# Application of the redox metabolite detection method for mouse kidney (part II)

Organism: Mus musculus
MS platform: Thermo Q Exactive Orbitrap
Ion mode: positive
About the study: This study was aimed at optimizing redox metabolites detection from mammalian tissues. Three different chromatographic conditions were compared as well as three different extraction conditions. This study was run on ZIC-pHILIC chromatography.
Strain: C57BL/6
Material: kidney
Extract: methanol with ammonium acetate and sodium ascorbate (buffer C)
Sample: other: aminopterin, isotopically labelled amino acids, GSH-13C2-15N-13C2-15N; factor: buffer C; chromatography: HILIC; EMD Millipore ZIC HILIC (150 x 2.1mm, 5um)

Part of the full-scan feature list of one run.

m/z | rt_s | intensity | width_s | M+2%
339.264 | 573 | 1.7e5 | 15 | -
276.119 | 573 | 1.7e5 | 23 | -
493.091 | 573 | 1.7e5 | 9 | -
77.022 | 573 | 1.7e5 | 13 | -
653.121 | 573 | 1.4e5 | 6 | -
245.059 | 573 | 1.0e5 | 9 | -
407.270 | 573 | 9.4e4 | 10 | -
384.115 | 574 | 1.1e6 | 15 | 10
450.061 | 574 | 6.7e5 | 16 | -
345.127 | 574 | 6.3e5 | 15 | -
226.084 | 574 | 3.2e5 | 32 | -
361.100 | 574 | 2.9e5 | 9 | -
659.139 | 574 | 2.6e5 | 7 | -
519.179 | 574 | 2.1e5 | 12 | -
501.084 | 574 | 1.9e5 | 22 | -
285.155 | 574 | 1.8e5 | 13 | -
290.134 | 574 | 1.7e5 | 7 | -
328.186 | 574 | 1.5e5 | 9 | -
305.134 | 574 | 1.4e5 | 16 | -
387.170 | 574 | 1.0e5 | 6 | -
326.171 | 576 | 8.5e5 | 13 | -
148.051 | 576 | 7.8e5 | 18 | -
197.041 | 576 | 5.7e5 | 10 | -
87.044 | 576 | 5.5e5 | 15 | -
228.098 | 576 | 4.7e5 | 13 | -
297.144 | 576 | 3.8e5 | 12 | -
352.055 | 576 | 3.6e5 | 10 | -
939.923 | 576 | 2.9e5 | 7 | -
165.088 | 576 | 2.9e5 | 19 | -
192.024 | 576 | 2.8e5 | 7 | -
408.162 | 576 | 2.8e5 | 10 | -
273.155 | 576 | 2.7e5 | 15 | -
788.441 | 576 | 2.3e5 | 10 | -
500.118 | 576 | 2.3e5 | 9 | -
735.572 | 576 | 2.1e5 | 29 | -
110.071 | 576 | 2.1e5 | 29 | -
301.187 | 576 | 1.8e5 | 13 | -
473.162 | 576 | 1.8e5 | 13 | -
332.181 | 576 | 1.8e5 | 10 | -
91.058 | 576 | 1.7e5 | 13 | -
285.105 | 576 | 1.6e5 | 7 | -
889.315 | 576 | 1.4e5 | 16 | -
275.160 | 577 | 8.4e5 | 13 | -
301.150 | 577 | 5.4e5 | 22 | -
148.050 | 577 | 4.1e5 | 10 | -
333.165 | 577 | 3.9e5 | 10 | -
332.331 | 577 | 2.9e5 | 45 | -
247.165 | 577 | 2.8e5 | 13 | -
338.182 | 577 | 2.5e5 | 9 | -
148.043 | 577 | 2.3e5 | 6 | -
806.568 | 577 | 2.0e5 | 23 | -
172.072 | 577 | 1.8e5 | 13 | -
466.035 | 577 | 1.7e5 | 10 | -
267.082 | 577 | 1.6e5 | 10 | -
72.081 | 577 | 1.6e5 | 21 | -
195.102 | 577 | 1.6e5 | 13 | -
235.169 | 577 | 1.5e5 | 21 | -
335.181 | 577 | 1.5e5 | 18 | -
129.139 | 577 | 1.3e5 | 22 | -
241.154 | 577 | 1.1e5 | 15 | -
337.089 | 577 | 1.1e5 | 16 | -
363.169 | 578 | 1.1e6 | 13 | -
523.147 | 578 | 9.8e5 | 10 | -
194.058 | 578 | 9.5e5 | 13 | -
148.068 | 578 | 8.2e5 | 15 | -
148.108 | 578 | 6.7e5 | 15 | -
393.039 | 578 | 5.7e5 | 13 | -
314.182 | 578 | 5.6e5 | 13 | -
86.060 | 578 | 5.1e5 | 18 | -
425.145 | 578 | 4.7e5 | 10 | -
249.054 | 578 | 4.7e5 | 16 | -
439.142 | 578 | 3.0e5 | 9 | -
228.111 | 578 | 2.8e5 | 10 | -
568.185 | 578 | 2.7e5 | 13 | -
320.145 | 578 | 2.5e5 | 13 | -
440.199 | 578 | 2.5e5 | 6 | -
286.176 | 578 | 2.4e5 | 13 | -
285.090 | 578 | 2.2e5 | 12 | -
386.239 | 578 | 2.2e5 | 9 | -
161.128 | 578 | 2.0e5 | 15 | -
480.113 | 578 | 1.7e5 | 10 | -
130.089 | 578 | 1.3e5 | 6 | -
245.006 | 578 | 1.2e5 | 13 | -
170.092 | 580 | 1.2e6 | 40 | -
146.165 | 580 | 1.1e6 | 25 | -
288.119 | 580 | 8.4e5 | 19 | -
266.123 | 580 | 7.3e5 | 15 | -
113.000 | 580 | 6.6e5 | 13 | -
154.074 | 580 | 6.5e5 | 13 | -
152.049 | 580 | 6.5e5 | 16 | -
347.156 | 580 | 5.3e5 | 15 | -
545.129 | 580 | 5.1e5 | 9 | -
111.092 | 580 | 5.0e5 | 80 | -
471.104 | 580 | 4.9e5 | 12 | -
261.155 | 580 | 4.8e5 | 13 | -
131.034 | 580 | 4.7e5 | 13 | -
176.055 | 580 | 3.6e5 | 22 | -
245.113 | 580 | 3.0e5 | 10 | -
458.213 | 580 | 2.8e5 | 12 | -
591.584 | 580 | 2.7e5 | 18 | -
226.038 | 580 | 2.4e5 | 10 | -
85.028 | 580 | 2.2e5 | 16 | -
488.394 | 580 | 1.9e5 | 23 | -
172.152 | 580 | 1.4e5 | 22 | -
359.192 | 580 | 1.3e5 | 13 | -
170.042 | 581 | 7.6e5 | 13 | -
331.111 | 581 | 4.9e5 | 10 | -
249.108 | 581 | 4.1e5 | 19 | -
130.055 | 581 | 3.8e5 | 9 | -
822.309 | 581 | 3.6e5 | 12 | -
409.013 | 581 | 2.4e5 | 9 | -
347.085 | 581 | 2.3e5 | 6 | -
304.248 | 581 | 1.8e5 | 16 | -
288.105 | 581 | 1.6e5 | 12 | -
204.018 | 581 | 1.5e5 | 12 | -
333.117 | 583 | 9.0e5 | 10 | -
254.019 | 583 | 6.9e5 | 9 | -
116.107 | 583 | 6.7e5 | 23 | -
222.079 | 583 | 6.5e5 | 12 | -
562.095 | 583 | 6.1e5 | 12 | -
470.144 | 583 | 6.0e5 | 13 | -
329.148 | 583 | 5.9e5 | 13 | -
734.569 | 583 | 4.7e5 | 37 | -
668.156 | 583 | 4.6e5 | 9 | -
255.134 | 583 | 4.4e5 | 19 | -
194.085 | 583 | 4.2e5 | 184 | -
491.157 | 583 | 3.5e5 | 9 | -
217.061 | 583 | 2.7e5 | 15 | -
426.183 | 583 | 2.2e5 | 6 | -
317.083 | 583 | 2.1e5 | 12 | -
227.034 | 583 | 2.0e5 | 13 | -
144.138 | 583 | 2.0e5 | 25 | -
792.589 | 583 | 2.0e5 | 23 | -
340.186 | 583 | 1.8e5 | 10 | -
375.164 | 583 | 1.6e5 | 10 | -
113.107 | 584 | 8.1e5 | 50 | -
262.103 | 584 | 6.6e5 | 12 | -
101.035 | 584 | 5.2e5 | 22 | -
646.175 | 584 | 4.6e5 | 9 | -
184.181 | 584 | 3.2e5 | 101 | -
629.136 | 584 | 3.0e5 | 10 | -
219.174 | 584 | 2.6e5 | 35 | -
333.176 | 584 | 1.6e5 | 13 | -
122.071 | 584 | 1.6e5 | 6 | -
156.042 | 586 | 5.2e5 | 16 | -
582.061 | 586 | 4.6e5 | 18 | -
311.160 | 586 | 4.4e5 | 13 | -
148.014 | 586 | 4.1e5 | 12 | -
340.028 | 586 | 3.7e5 | 15 | -
222.029 | 586 | 3.4e5 | 18 | -
100.112 | 586 | 2.7e5 | 176 | -
353.108 | 586 | 2.3e5 | 10 | -
731.498 | 586 | 2.3e5 | 24 | -
409.154 | 586 | 2.2e5 | 12 | -
379.238 | 586 | 2.2e5 | 15 | -
447.347 | 586 | 1.4e5 | 37 | -
119.058 | 587 | 1.1e6 | 19 | -
118.086 | 587 | 1.0e6 | 22 | -
263.049 | 587 | 5.0e5 | 20 | -
346.197 | 587 | 4.9e5 | 15 | -
264.054 | 587 | 3.0e5 | 16 | -
407.114 | 587 | 2.3e5 | 10 | -
705.582 | 587 | 2.1e5 | 21 | -
91.769 | 587 | 1.4e5 | 19 | -
421.111 | 589 | 1.0e6 | 12 | -
339.108 | 589 | 9.2e5 | 12 | -
775.134 | 589 | 8.2e5 | 12 | -
184.050 | 589 | 6.4e5 | 6 | -
395.161 | 589 | 5.6e5 | 12 | -
86.096 | 589 | 4.6e5 | 10 | -
441.176 | 589 | 4.5e5 | 12 | -
423.075 | 589 | 4.3e5 | 9 | -
582.210 | 589 | 3.6e5 | 7 | -
158.154 | 589 | 3.2e5 | 44 | -
130.061 | 589 | 3.1e5 | 21 | -
232.986 | 589 | 2.1e5 | 20 | -
412.113 | 590 | 1.2e6 | 13 | -
285.119 | 590 | 5.7e5 | 18 | -
743.145 | 590 | 5.2e5 | 12 | -
102.128 | 590 | 3.6e5 | 93 | -
734.368 | 590 | 3.2e5 | 9 | -
351.041 | 590 | 2.3e5 | 13 | -
171.138 | 590 | 2.2e5 | 26 | -
439.105 | 590 | 1.9e5 | 10 | -
183.734 | 590 | 1.9e5 | 10 | -
152.128 | 590 | 1.9e5 | 40 | -
119.067 | 590 | 1.6e5 | 18 | -
417.187 | 592 | 5.7e5 | 18 | -
401.151 | 592 | 3.9e5 | 18 | -
80.973 | 592 | 3.0e5 | 16 | -
323.002 | 592 | 2.8e5 | 9 | -
155.010 | 592 | 2.3e5 | 15 | -
184.416 | 592 | 2.2e5 | 13 | -
183.801 | 592 | 2.0e5 | 7 | -
531.137 | 593 | 8.5e5 | 18 | -
731.167 | 593 | 5.4e5 | 15 | -
71.073 | 593 | 3.1e5 | 13 | -
157.133 | 593 | 2.9e5 | 40 | -
320.074 | 593 | 2.7e5 | 14 | -
442.206 | 593 | 2.5e5 | 7 | -
